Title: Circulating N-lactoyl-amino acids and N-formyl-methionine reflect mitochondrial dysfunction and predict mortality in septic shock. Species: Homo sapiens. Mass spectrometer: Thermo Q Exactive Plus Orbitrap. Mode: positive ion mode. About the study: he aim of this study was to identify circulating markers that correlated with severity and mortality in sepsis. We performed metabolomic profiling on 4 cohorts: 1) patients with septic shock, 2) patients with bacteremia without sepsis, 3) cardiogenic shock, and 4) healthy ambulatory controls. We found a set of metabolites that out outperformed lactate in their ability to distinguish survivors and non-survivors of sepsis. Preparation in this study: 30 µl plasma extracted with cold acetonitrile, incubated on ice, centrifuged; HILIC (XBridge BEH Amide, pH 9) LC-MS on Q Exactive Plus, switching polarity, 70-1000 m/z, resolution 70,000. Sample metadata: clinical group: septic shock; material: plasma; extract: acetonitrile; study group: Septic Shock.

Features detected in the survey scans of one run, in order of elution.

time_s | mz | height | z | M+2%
108 | 154.081 | 1.2e6 | - | -
108 | 127.097 | 1.1e6 | - | -
108 | 96.081 | 4.0e5 | - | -
108 | 154.150 | 3.9e5 | - | -
108 | 126.866 | 3.1e5 | - | -
108 | 125.046 | 1.5e5 | - | -
108 | 111.008 | 1.3e5 | - | -
108 | 145.076 | 1.2e5 | - | -
108 | 234.121 | 1.0e5 | - | -
108 | 302.150 | 1.0e5 | - | -
108 | 111.055 | 1.0e5 | - | -
108 | 101.071 | 8.3e4 | - | -
109 | 675.543 | 9.3e5 | - | -
109 | 400.342 | 7.0e5 | - | -
109 | 179.118 | 6.4e5 | - | -
109 | 86.060 | 6.1e5 | - | -
109 | 424.342 | 5.8e5 | - | -
109 | 218.092 | 5.1e5 | - | -
109 | 122.096 | 2.7e5 | - | -
109 | 185.044 | 2.2e5 | - | -
109 | 146.060 | 2.1e5 | - | -
109 | 195.113 | 1.7e5 | - | -
109 | 346.209 | 1.5e5 | - | -
109 | 405.367 | 1.5e5 | - | -
109 | 717.589 | 1.2e5 | - | -
109 | 102.055 | 1.1e5 | - | -
110 | 144.102 | 8.9e5 | - | -
110 | 482.293 | 6.5e5 | - | -
110 | 398.326 | 5.3e5 | - | -
110 | 157.049 | 4.8e5 | - | -
110 | 501.307 | 4.5e5 | - | -
110 | 230.084 | 3.0e5 | - | -
110 | 396.310 | 2.2e5 | - | -
110 | 336.063 | 2.1e5 | - | -
110 | 149.071 | 1.5e5 | - | -
110 | 392.091 | 1.1e5 | - | -
110 | 338.060 | 8.8e4 | - | -
110 | 394.295 | 8.4e4 | - | -
111 | 382.370 | 1.2e6 | 1 | -
111 | 192.159 | 1.2e6 | - | -
